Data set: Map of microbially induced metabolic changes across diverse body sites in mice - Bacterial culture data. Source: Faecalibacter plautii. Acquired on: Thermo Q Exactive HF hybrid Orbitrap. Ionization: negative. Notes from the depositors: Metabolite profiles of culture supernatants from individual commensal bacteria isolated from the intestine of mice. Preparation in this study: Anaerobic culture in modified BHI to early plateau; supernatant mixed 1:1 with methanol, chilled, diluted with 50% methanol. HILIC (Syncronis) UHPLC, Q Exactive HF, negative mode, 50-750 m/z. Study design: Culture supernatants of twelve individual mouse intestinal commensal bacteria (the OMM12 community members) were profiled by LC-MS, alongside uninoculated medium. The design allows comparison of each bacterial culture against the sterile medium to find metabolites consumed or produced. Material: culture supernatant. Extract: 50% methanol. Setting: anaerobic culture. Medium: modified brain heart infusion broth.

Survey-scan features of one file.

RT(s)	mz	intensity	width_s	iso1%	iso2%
225	264.042	1.3e4	13	-	-
225	317.124	1.1e4	9	-	-
226	151.060	7.1e4	5	-	-
226	93.009	5.0e4	5	-	-
226	286.927	1.3e4	18	-	-
226	90.029	1.1e4	13	-	-
227	89.040	9.5e4	7	-	-
227	116.035	7.7e4	11	-	-
227	224.936	1.1e4	36	-	-
227	143.034	8.1e4	10	-	-
227	89.041	2.4e4	7	-	-
227	617.226	2.3e4	16	-	-
228	231.076	2.0e4	9	-	-
228	89.019	1.8e4	5	-	-
228	157.013	1.4e4	7	-	-
229	89.008	8.6e4	4	-	-
229	266.826	1.7e4	3	-	-
229	285.054	1.4e4	7	-	-
229	151.947	1.4e4	20	-	-
229	89.017	1.3e4	9	-	-
230	223.081	5.4e4	34	-	-
230	247.108	1.6e4	8	-	-
230	147.029	1.5e4	10	-	-
230	158.903	1.3e4	23	-	-
230	274.868	1.2e4	7	-	-
231	93.009	9.3e4	5	-	-
231	264.071	7.3e4	51	-	-
231	222.810	5.6e4	8	-	-
231	215.103	4.9e4	8	-	-
231	308.097	1.8e4	12	-	-
231	259.058	1.7e4	16	-	-
231	300.039	1.8e4	7	-	-
231	89.030	1.7e4	20	-	-
231	217.030	1.6e4	3	-	-
232	230.066	2.8e4	7	-	-
232	267.856	2.5e4	13	-	-
232	131.034	2.4e4	42	-	-
232	272.871	2.2e4	7	-	-
232	309.173	1.8e4	5	-	-
232	70.029	1.6e4	8	-	-
232	198.076	1.1e4	9	-	-
233	159.077	1.0e5	5	5	-
233	283.102	4.3e4	10	12	-
233	226.829	2.6e4	22	-	-
233	299.032	2.1e4	4	-	-
233	249.062	1.9e4	7	-	-
233	269.853	1.7e4	11	-	-
233	193.071	1.2e4	12	-	-
233	297.934	1.0e4	17	-	-
233	89.040	8.7e4	6	-	-
233	222.810	6.3e4	5	-	-
233	312.191	5.2e4	7	19	-
233	124.001	3.0e4	13	-	-
233	290.862	2.6e4	10	-	-
233	227.959	1.6e4	12	-	-
233	89.031	1.5e4	12	-	-
233	74.962	1.2e4	11	-	-
234	119.034	3.5e4	36	-	-
234	325.118	2.4e4	9	-	-
234	229.047	2.3e4	11	-	-
234	300.119	2.2e4	10	-	-
234	216.821	1.4e4	15	-	-
234	229.118	1.1e4	14	-	-
234	261.090	1.1e4	7	-	-
235	256.093	4.2e4	10	-	-
235	156.066	3.0e4	8	-	-
235	176.874	2.3e4	19	-	-
235	246.064	1.2e4	9	-	-
236	155.906	5.0e4	24	-	-
236	293.178	3.3e4	5	-	-
236	196.097	2.9e4	7	-	-
236	239.827	2.4e4	5	-	-
236	297.065	2.2e4	9	-	-
236	203.905	1.9e4	5	-	-
236	183.885	1.3e4	4	-	-
236	200.880	1.1e4	5	-	-
237	289.831	6.2e4	3	-	-
237	206.854	5.3e4	3	-	-
237	182.873	4.2e4	9	-	-
237	229.860	4.1e4	3	-	-
237	159.896	3.8e4	25	-	-
237	183.847	3.7e4	7	-	-
237	245.817	3.1e4	6	-	-
237	262.833	2.8e4	4	-	-
237	201.926	2.5e4	5	-	-
237	169.989	2.5e4	9	-	-
237	159.899	2.4e4	25	-	-
237	185.844	2.2e4	8	-	-
237	268.821	2.0e4	3	-	-
237	285.839	1.9e4	3	-	-
237	259.901	1.9e4	5	-	-
237	121.913	1.9e4	11	-	-
237	214.934	1.9e4	9	-	-
237	313.868	1.7e4	6	-	-
237	208.851	1.6e4	3	-	-
237	274.857	1.5e4	4	-	-
237	179.879	1.4e4	8	-	-
237	344.065	1.4e4	6	-	-
237	343.081	1.2e4	6	-	-
237	58.975	1.1e4	3	-	-
237	272.997	1.1e4	3	-	-
237	114.056	9.8e4	6	-	-
237	249.807	4.7e4	10	-	-
237	291.957	2.8e4	6	-	-
237	260.020	2.2e4	8	-	-
237	304.046	2.0e4	6	-	-
237	89.019	1.5e4	7	-	-
237	286.092	1.3e4	7	-	-
237	258.923	1.1e4	12	-	-
237	89.019	1.1e4	14	-	-
238	222.810	6.1e4	4	-	-
238	276.053	4.9e4	5	-	-
238	184.072	4.4e4	8	-	-
238	216.087	3.7e4	6	-	-
238	316.897	2.6e4	6	-	-
238	236.894	2.5e4	14	-	-
238	352.873	1.4e4	7	-	-
238	264.086	1.2e4	6	-	-
239	187.072	6.9e4	9	-	-
239	238.032	2.6e4	7	-	-
239	318.894	1.5e4	8	-	-
239	453.270	1.2e4	9	-	-
240	265.147	6.8e4	3	16	-
240	113.035	5.8e4	8	-	-
240	249.807	5.0e4	4	-	-
240	232.974	4.6e4	37	-	-
240	146.045	4.6e4	8	-	-
240	157.871	4.1e4	10	-	-
240	143.046	2.6e4	8	-	-
240	184.061	2.2e4	8	-	-
240	278.980	1.7e4	36	-	-
240	245.971	1.5e4	13	-	-
240	354.871	1.5e4	7	-	-
240	277.103	1.3e4	8	-	-
240	128.071	1.2e4	6	-	-
240	146.982	4.5e4	40	-	-
240	292.081	3.5e4	6	-	-
240	157.870	2.5e4	5	-	-
240	477.102	1.5e4	9	-	-
240	148.979	1.5e4	40	-	-
241	157.050	2.2e4	9	-	-
241	296.095	1.2e4	8	-	-
242	244.849	1.8e4	4	-	-
242	248.059	1.8e4	6	-	-
242	247.108	1.7e4	8	-	-
242	145.061	1.5e4	6	-	-
242	93.009	1.1e4	11	-	-
242	224.802	6.2e4	10	-	-
242	318.736	5.3e4	14	-	-
242	132.867	3.6e4	11	-	-
242	195.811	3.2e4	15	-	-
242	339.118	3.0e4	8	18	-
242	97.931	2.3e4	13	-	-
242	310.095	1.8e4	6	-	-
242	102.056	1.5e4	6	-	-
242	285.063	1.4e4	8	-	-
242	134.865	1.3e4	10	-	-
242	320.124	1.1e4	8	-	-
242	226.799	1.1e4	13	-	-
243	295.092	9.8e4	8	-	-
243	98.939	8.0e4	28	-	-
243	257.113	3.6e4	6	-	-
243	145.931	2.6e4	9	-	-
243	246.846	2.5e4	6	-	-
243	226.801	2.3e4	8	-	-
243	213.888	2.2e4	10	-	-
243	352.150	1.9e4	12	-	-
243	364.150	1.9e4	8	-	-
243	292.093	1.4e4	6	-	-
243	89.019	1.4e4	4	-	-
243	221.902	1.1e4	36	-	-
244	61.988	8.5e4	33	-	-
244	387.164	5.2e4	8	23	-
244	89.040	3.9e4	3	-	-
244	157.872	3.6e4	8	-	-
244	183.040	3.4e4	6	-	-
244	244.081	3.1e4	6	-	-
244	219.076	2.1e4	8	-	-
244	314.134	1.3e4	7	-	-
244	139.051	1.3e4	6	-	-
244	334.103	1.2e4	8	-	-
244	275.064	1.0e4	5	-	-
244	227.103	1.0e5	6	10	-
244	89.008	7.6e4	4	-	-
244	178.920	2.5e4	52	-	-
244	185.949	2.2e4	26	-	-
244	90.028	1.1e4	19	-	-
245	107.025	3.1e4	8	-	-
245	227.959	1.3e4	17	-	-
246	121.051	2.0e4	3	-	-
246	223.081	1.3e4	9	-	-
246	89.031	1.3e4	10	-	-
247	61.988	9.0e4	5	-	-
247	89.040	7.1e4	11	-	-
247	321.063	5.9e4	6	-	-
247	212.038	8.1e4	6	-	-
247	162.838	2.7e4	41	-	-
247	287.745	1.8e4	16	-	-
247	390.178	1.7e4	11	-	-
247	439.218	1.6e4	12	-	-
